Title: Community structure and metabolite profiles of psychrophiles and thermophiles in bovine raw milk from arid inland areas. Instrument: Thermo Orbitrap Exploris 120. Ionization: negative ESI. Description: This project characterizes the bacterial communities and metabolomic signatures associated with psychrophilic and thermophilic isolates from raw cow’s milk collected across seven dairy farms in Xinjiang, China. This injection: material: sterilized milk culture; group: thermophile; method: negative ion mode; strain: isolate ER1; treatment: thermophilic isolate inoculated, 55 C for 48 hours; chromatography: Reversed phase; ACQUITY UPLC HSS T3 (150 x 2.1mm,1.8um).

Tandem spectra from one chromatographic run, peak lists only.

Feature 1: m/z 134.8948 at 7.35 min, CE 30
mz,intensity
134.8949,999
134.8661,45
134.9219,7
134.9393,7
134.9161,6

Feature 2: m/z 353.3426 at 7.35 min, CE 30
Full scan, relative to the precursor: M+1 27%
mz,intensity
353.3434,999
333.0313,8
79.9790,7

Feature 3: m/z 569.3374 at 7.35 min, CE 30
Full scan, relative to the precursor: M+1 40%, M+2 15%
mz,intensity
392.2366,999
393.2346,783
391.2347,622
525.3371,69
394.2378,61
524.3356,39
507.3229,36
506.3230,27
391.1684,24

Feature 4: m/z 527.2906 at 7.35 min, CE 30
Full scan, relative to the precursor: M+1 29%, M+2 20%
mz,intensity
391.2346,999
392.2368,132
116.9287,103
394.2334,86
393.2362,65
481.2852,62
465.2565,48
391.1690,46
433.2610,32
463.2795,29
196.1335,24

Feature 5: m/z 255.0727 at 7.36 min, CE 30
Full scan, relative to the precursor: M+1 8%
mz,intensity
96.5277,999
237.2641,959
149.2290,946
71.6690,940
132.1824,939
79.9036,885
59.3948,830

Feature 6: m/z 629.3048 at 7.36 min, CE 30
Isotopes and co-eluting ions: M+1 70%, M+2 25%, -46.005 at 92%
mz,intensity
583.2988,999
461.0980,427
584.2999,208
462.0980,96
575.1900,30
582.5507,25

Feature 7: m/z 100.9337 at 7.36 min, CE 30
mz,intensity
100.9338,999
99.9260,421
100.9609,182
101.0247,12

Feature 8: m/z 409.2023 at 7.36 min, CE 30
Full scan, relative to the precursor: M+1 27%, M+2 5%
mz,intensity
409.2025,999
273.0762,230
391.2336,180
312.1357,81
284.1425,57
272.0939,50
340.1300,38
339.1501,20
392.2357,18
274.0823,14
297.1134,13
325.1094,11
311.1543,10
245.0815,10
351.1454,10
311.1243,9
381.2071,8
313.1403,7

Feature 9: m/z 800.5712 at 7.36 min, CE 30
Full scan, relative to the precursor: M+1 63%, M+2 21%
mz,intensity
116.9287,999
117.9288,67
353.3418,43
99.9257,32

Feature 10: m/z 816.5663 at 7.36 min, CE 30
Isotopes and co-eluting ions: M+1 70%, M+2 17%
mz,intensity
116.9287,999
117.9287,75
99.9258,47
279.2329,21

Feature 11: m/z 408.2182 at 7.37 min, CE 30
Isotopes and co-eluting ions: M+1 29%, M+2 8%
mz,intensity
408.2190,999
272.0930,161
273.0762,135
391.2339,92
311.1545,75
339.1498,75
312.1356,44
284.1428,32
381.2079,25
340.1347,19
229.0391,13
296.1319,11
310.1433,8
259.0846,7
324.1274,7
212.7663,6
323.0944,6
245.0815,5

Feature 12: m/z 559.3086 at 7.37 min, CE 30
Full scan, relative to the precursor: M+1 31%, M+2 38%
mz,intensity
227.2018,999
391.2353,333
253.8702,54
85.9487,47
80.9645,45

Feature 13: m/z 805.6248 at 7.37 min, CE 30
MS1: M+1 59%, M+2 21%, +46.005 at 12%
mz,intensity
627.5220,999
628.5246,174
759.6196,49
281.2503,36
741.6104,20

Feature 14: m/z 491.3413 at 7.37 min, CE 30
mz,intensity
433.2636,999
434.2656,125

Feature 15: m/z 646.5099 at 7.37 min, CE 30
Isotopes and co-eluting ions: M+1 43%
mz,intensity
646.5096,999
627.5212,129
628.5244,119
96.9602,50
469.2116,42
255.2337,38
583.2979,26
152.9959,20
514.1673,14
116.9288,12
391.2295,11
513.1615,10
629.5226,8
78.9591,8
388.9661,7
457.3590,6
515.1744,5
150.0329,5

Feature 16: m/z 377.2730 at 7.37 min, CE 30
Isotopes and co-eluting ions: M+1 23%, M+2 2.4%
mz,intensity
283.2650,999
51.0845,928
161.3804,881
294.6674,874

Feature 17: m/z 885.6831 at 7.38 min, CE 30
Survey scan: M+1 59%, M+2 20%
mz,intensity
825.5328,999
826.5396,931
535.2350,636
476.2213,559
491.2457,431
853.5267,349
487.2516,262
116.9289,231
547.2346,217
707.5033,209
531.2402,189
827.5452,185
283.2643,168
303.2333,163
515.2090,162
809.5368,152
281.2484,150
548.2398,145

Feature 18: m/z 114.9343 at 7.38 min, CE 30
mz,intensity
114.9343,999
97.9314,25

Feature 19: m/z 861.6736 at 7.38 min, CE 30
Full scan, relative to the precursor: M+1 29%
mz,intensity
116.9287,999
283.2643,365
279.2337,313
241.0114,256
281.2487,173
800.6772,161
801.6730,157
309.2795,125
152.9960,114
255.2327,98
581.3118,93
117.9289,90
168.0441,84
419.2567,71
114.9340,62
393.4326,62
770.4129,61
108.8851,55

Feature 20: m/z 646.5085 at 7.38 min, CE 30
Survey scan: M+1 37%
mz,intensity
646.5095,999
628.5232,126
627.5206,119
96.9602,46
255.2330,42
469.2126,42
583.2960,37
514.1674,16
629.5232,12
152.9953,11
513.1678,9
391.2323,9
116.9286,9
512.1696,6
241.2144,5
567.6149,5

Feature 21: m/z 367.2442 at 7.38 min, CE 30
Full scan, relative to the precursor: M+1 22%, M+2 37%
mz,intensity
260.3054,999
50.0028,940
239.0621,894
339.1991,833

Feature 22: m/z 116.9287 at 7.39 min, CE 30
mz,intensity
116.9287,999
99.9259,21

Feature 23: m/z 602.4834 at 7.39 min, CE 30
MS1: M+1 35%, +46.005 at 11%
mz,intensity
602.4827,999
66.9440,44
512.1713,9

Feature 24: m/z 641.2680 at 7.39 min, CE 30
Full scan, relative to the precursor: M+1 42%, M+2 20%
mz,intensity
116.9287,999
463.2738,289
505.3215,241
117.9290,38
506.3238,37
508.3249,34
471.2121,31
470.2141,30
99.9259,24
464.2748,23
114.9338,20

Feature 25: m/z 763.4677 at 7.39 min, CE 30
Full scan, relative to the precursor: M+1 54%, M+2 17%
mz,intensity
116.9287,999
627.5211,371
269.2490,100
585.3012,89
628.5229,64
270.2520,58
255.2332,55
281.2494,54
630.5270,53
117.9296,48
584.2983,35
282.2543,31
99.9264,27
717.5613,27
699.3912,27
701.5390,27
554.5203,26
295.2646,25

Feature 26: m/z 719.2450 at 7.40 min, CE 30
mz,intensity
253.2174,999
116.9286,782
255.2330,607
241.2175,195
267.2331,124
152.9959,112
682.6358,71
254.2208,63
628.5234,49
171.0062,44
117.9288,37
227.2017,34
281.2489,34
483.2722,33
683.6416,32
673.5621,31
277.2173,27
256.2369,27

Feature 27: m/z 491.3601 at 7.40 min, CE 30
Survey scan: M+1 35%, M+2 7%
mz,intensity
433.2637,999
434.2662,129

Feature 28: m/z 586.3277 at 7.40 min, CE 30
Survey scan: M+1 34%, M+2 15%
mz,intensity
61.9884,999
253.2164,237
541.2535,97
255.2342,79
453.2002,41
540.4983,39
567.2983,38
254.2195,36
293.8031,32
152.8531,31
345.3245,27

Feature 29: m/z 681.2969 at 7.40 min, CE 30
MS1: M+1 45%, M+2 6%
mz,intensity
653.3014,999
681.2974,767
383.3524,507
426.3950,359
438.3948,298
337.3477,250
78.9591,198
382.3700,184
285.1264,166
116.9289,147
654.3104,142
447.1348,104
408.3870,97
265.2193,96
384.3565,88
255.2349,81
253.2181,77
241.2186,74

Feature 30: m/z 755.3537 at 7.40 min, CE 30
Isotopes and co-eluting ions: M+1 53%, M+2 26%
mz,intensity
116.9287,999
339.3271,827
279.2331,294
152.9958,286
585.3002,190
584.3002,150
423.4207,139
708.6537,98
709.6549,90
586.2998,88
475.3174,73
411.3859,62
117.9289,53
339.3774,52
110.9849,47
577.3614,46
583.3025,41
340.3332,40

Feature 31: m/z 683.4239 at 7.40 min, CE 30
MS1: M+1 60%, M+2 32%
mz,intensity
505.3208,999
383.3532,144
506.3231,144
426.3954,114
438.3956,80
337.3483,70
255.2331,44
267.2332,43
382.3693,43
384.3568,41
427.3995,37
116.9286,27
439.3996,25
75.9468,22
637.4174,21

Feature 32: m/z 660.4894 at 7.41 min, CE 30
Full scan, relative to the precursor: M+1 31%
mz,intensity
660.4892,999
511.1674,158
96.9602,143
529.1768,45
110.9854,28
116.9287,22
255.2338,18
269.2473,8
411.3851,8
78.9591,8
241.2219,7

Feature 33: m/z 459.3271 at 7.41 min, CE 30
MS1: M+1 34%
mz,intensity
459.3271,999
51.0372,42

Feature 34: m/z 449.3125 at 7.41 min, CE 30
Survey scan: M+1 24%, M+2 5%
mz,intensity
84.0461,999
96.9607,976
353.3439,852
271.0335,770
269.0385,642
80.0605,482
115.1189,480
72.9194,474
262.1531,473

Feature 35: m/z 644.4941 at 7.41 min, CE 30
mz,intensity
644.4894,999
512.1694,217
627.5217,142
511.1697,81
513.1679,67
116.9286,62
118.9270,16
556.4418,16
117.9284,15
626.2533,13
598.5534,12
152.9949,12
148.0279,9

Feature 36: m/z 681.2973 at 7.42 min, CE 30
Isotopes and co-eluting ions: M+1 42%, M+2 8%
mz,intensity
505.3215,999
383.3533,726
426.3949,567
653.3016,414
438.3964,413
654.3059,339
681.2969,287
337.3497,270
267.2335,233
78.9592,230
382.3694,219
255.2334,188
285.1266,117
116.9289,117
384.3580,112
447.1371,102
408.3844,101
284.2616,100

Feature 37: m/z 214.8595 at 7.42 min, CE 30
mz,intensity
214.8596,999
197.8568,941
116.9285,215
114.9342,174
134.0067,67
198.8568,37
189.2097,29
48.9434,27
73.0667,26

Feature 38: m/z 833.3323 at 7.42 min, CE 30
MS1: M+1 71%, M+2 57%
mz,intensity
116.9287,999
281.2487,571
283.2647,208
772.6433,142
282.2521,97
168.0431,57
117.9288,55
279.2340,50
99.9261,48
773.6384,38
284.2683,36
255.2342,35
114.9343,31
241.0123,26

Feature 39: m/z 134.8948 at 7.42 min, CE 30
mz,intensity
134.8949,999
134.8678,41
134.9160,7
134.9399,6
134.9215,6

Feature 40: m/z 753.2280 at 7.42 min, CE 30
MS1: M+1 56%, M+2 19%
mz,intensity
584.3010,999
583.2991,862
116.9287,785
585.2987,539
706.4972,228
698.3853,131
699.3842,105
697.3880,93
117.9291,87
707.4941,82
339.3258,58
114.9349,55
586.2985,54
492.3841,48
584.4188,40
99.9256,37
426.2806,37
646.8337,35

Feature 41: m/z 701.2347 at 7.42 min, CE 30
mz,intensity
116.9287,999
654.6053,358
655.3336,229
655.6049,129
281.2487,129
255.2332,123
355.3231,123
152.9958,108
283.2638,107
253.2179,87
368.3622,81
267.2342,78
367.3591,75
410.3655,74
398.3655,64
117.9296,62
282.2526,53
375.2957,52

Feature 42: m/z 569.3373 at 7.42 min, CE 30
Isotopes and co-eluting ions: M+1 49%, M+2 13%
mz,intensity
391.2343,999
392.2365,125
523.3312,43
505.3204,29

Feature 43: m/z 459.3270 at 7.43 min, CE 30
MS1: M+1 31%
mz,intensity
329.0009,999
96.9602,716
347.0110,569
443.0877,278
449.0605,155
330.0023,135
310.9915,124
348.0117,82
431.0499,57
444.0857,55
78.9593,41
74.0091,33
120.1560,29
120.0459,26

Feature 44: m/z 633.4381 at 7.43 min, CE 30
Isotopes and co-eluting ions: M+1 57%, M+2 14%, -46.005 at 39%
mz,intensity
559.4009,999
175.0402,769
633.4340,603
541.3898,481
618.4146,138
560.4039,137
463.0959,84
193.0493,67
383.3509,56
587.2935,53
473.3981,42
545.3866,39
559.2888,35
462.0995,30
542.3887,28
559.5157,27
176.0435,24
527.3707,24

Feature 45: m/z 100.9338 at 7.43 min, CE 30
mz,intensity
100.9338,999
63.0294,6

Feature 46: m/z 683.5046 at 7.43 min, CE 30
mz,intensity
683.5052,999
505.3211,800
506.3230,135
383.3529,114
426.3957,86
438.3945,63
337.3480,53
75.9467,43
255.2329,43
267.2335,38
382.3691,35
384.3584,32
116.9287,30
120.9720,25
427.4011,25
439.4002,21
417.2798,20

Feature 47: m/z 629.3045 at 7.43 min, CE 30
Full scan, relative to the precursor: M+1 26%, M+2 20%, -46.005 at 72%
mz,intensity
583.2986,999
461.0979,483
584.2989,187
462.0981,82
575.1868,42
583.4185,24
461.0150,24
582.5530,20

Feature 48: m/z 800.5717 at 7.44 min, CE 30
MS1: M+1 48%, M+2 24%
mz,intensity
116.9287,999
117.9289,65
99.9260,41
353.3427,30

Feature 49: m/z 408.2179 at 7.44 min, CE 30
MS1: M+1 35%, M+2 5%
mz,intensity
408.2193,999
273.0768,420
272.0930,163
312.1374,141
284.1425,105
311.1574,97
339.1521,60
391.2326,52
340.1311,40
323.0908,25
273.1121,24
245.0816,24
381.2094,14
62.9303,14
304.9591,12

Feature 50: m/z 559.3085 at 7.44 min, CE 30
mz,intensity
391.2352,999
227.2030,488
79.9573,473
96.9604,356

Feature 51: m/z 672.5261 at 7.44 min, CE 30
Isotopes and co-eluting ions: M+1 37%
mz,intensity
672.5245,999
255.2332,126
152.9959,86
96.9603,59
281.2491,42
256.2370,37
78.9591,34
116.9286,32
279.2339,26
280.2372,12
409.2364,11
391.2265,11
339.3281,8
543.1660,7
626.5742,6
392.2301,6
253.2175,6
153.9999,5

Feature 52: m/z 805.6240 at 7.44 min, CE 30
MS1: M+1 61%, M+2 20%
mz,intensity
627.5220,999
628.5250,191
759.6207,51
281.2489,29
503.0586,27
116.9291,23

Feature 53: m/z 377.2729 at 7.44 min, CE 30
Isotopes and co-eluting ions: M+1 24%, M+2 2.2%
mz,intensity
195.6246,999
221.6987,986
91.2488,907
54.8992,826
202.2056,817

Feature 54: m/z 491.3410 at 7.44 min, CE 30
mz,intensity
433.2637,999
434.2658,123

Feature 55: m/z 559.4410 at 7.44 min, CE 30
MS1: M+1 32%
mz,intensity
559.4405,999
391.2349,18
227.2019,9
79.9576,7

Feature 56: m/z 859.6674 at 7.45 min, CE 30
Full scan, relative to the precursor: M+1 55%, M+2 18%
mz,intensity
799.6656,999
798.6595,891
116.9288,707
168.0432,506
307.2644,344
255.2337,291
283.2640,240
308.2691,160
503.3802,133
279.2329,130
309.2809,124
281.2494,123
800.6732,113
117.9291,88
96.9600,77
241.0112,71
830.5128,64
841.5312,63

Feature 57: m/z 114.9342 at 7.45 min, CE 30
mz,intensity
114.9343,999
97.9315,23

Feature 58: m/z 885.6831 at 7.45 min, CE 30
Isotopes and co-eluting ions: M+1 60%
mz,intensity
825.5321,999
826.5397,820
476.2208,530
535.2344,528
491.2454,440
853.5283,382
487.2513,288
116.9289,255
515.2102,186
283.2635,167
707.5040,167
547.2351,166
303.2329,164
827.5479,155
459.2529,145
281.2482,139
548.2435,124
706.5012,115

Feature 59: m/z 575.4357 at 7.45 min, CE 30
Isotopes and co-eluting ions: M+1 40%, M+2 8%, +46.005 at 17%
mz,intensity
241.2175,999
242.2210,265
333.2110,241
334.2144,85

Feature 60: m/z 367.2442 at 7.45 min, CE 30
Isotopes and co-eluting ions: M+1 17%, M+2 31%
mz,intensity
241.7462,999

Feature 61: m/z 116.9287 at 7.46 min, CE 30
mz,intensity
116.9287,999
99.9259,20

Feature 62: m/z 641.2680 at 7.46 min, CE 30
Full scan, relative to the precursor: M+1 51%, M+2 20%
mz,intensity
116.9287,999
463.2743,228
505.3212,198
117.9289,38
470.2124,37
508.3230,34
99.9259,27
471.2105,25
464.2771,24
506.3246,24

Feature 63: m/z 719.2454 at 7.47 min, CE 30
mz,intensity
253.2175,999
116.9287,940
255.2330,603
241.2175,186
267.2332,118
152.9959,108
682.6350,78
254.2210,62
628.5244,46
117.9288,45
171.0062,42
683.6387,38
281.2489,33
227.2021,31
483.2730,31
673.5666,26
277.2173,26
256.2364,24

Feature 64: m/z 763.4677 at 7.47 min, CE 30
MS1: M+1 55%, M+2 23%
mz,intensity
116.9287,999
627.5219,311
269.2487,73
585.2964,59
255.2331,49
270.2531,48
628.5223,42
584.3047,40
281.2492,32
630.5199,32
717.5650,30
117.9290,30
114.9345,24
256.2382,24
99.9260,24
282.2545,21
629.5273,20

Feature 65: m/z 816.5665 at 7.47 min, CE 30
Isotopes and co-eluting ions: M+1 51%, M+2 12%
mz,intensity
116.9287,999
117.9288,69
99.9259,33

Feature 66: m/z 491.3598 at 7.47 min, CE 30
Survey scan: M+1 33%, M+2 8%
mz,intensity
433.2637,999
434.2664,112

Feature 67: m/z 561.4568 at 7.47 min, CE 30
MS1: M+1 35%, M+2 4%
mz,intensity
561.4553,999
383.1209,39
96.9603,12
384.1226,9

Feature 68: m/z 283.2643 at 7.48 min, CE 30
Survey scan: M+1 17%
mz,intensity
283.2644,999
282.2529,10
283.3471,6
283.1829,6

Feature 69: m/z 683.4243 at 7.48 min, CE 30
mz,intensity
505.3210,999
383.3535,168
506.3233,157
426.3943,119
438.3953,87
337.3486,77
382.3698,54
255.2328,51
384.3582,48
267.2325,47
116.9287,43
75.9468,40
427.4010,40
120.9716,27
284.2613,26
439.4030,24
417.2811,23
408.3846,22

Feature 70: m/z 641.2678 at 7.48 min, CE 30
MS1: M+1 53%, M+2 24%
mz,intensity
511.1685,999
116.9287,691
512.1700,186
464.2755,157
117.9288,152
506.3223,138
465.2744,90
625.2537,78
507.3216,62
463.2744,52
118.9275,51
99.9260,39
596.5480,37
505.3224,32
407.1861,27
626.2515,25
311.2995,22
307.7188,22

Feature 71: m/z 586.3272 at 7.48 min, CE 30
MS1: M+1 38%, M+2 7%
mz,intensity
253.2175,999
61.9884,596
254.2213,150
541.2538,68
255.2331,44
333.2108,29
567.2932,25
253.1827,24
453.2147,20

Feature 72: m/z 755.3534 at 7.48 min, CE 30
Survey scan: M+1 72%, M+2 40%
mz,intensity
116.9287,999
339.3270,740
152.9957,272
279.2323,262
585.2960,176
584.3010,154
423.4224,132
708.6530,125
586.2993,70
117.9295,58
110.9856,53
340.3302,47
475.3212,47
281.2496,46
583.3024,45
709.6541,44
411.3821,43
339.2753,42

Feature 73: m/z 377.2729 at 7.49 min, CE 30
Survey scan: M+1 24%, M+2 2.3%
mz,intensity
283.2650,999
55.5029,264
175.5314,263
81.6075,253
57.2276,229
182.2813,223
76.6593,219

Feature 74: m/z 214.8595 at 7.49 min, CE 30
mz,intensity
197.8568,999
214.8595,987
116.9285,247
114.9341,175
134.0069,54
198.8572,44
150.0031,29
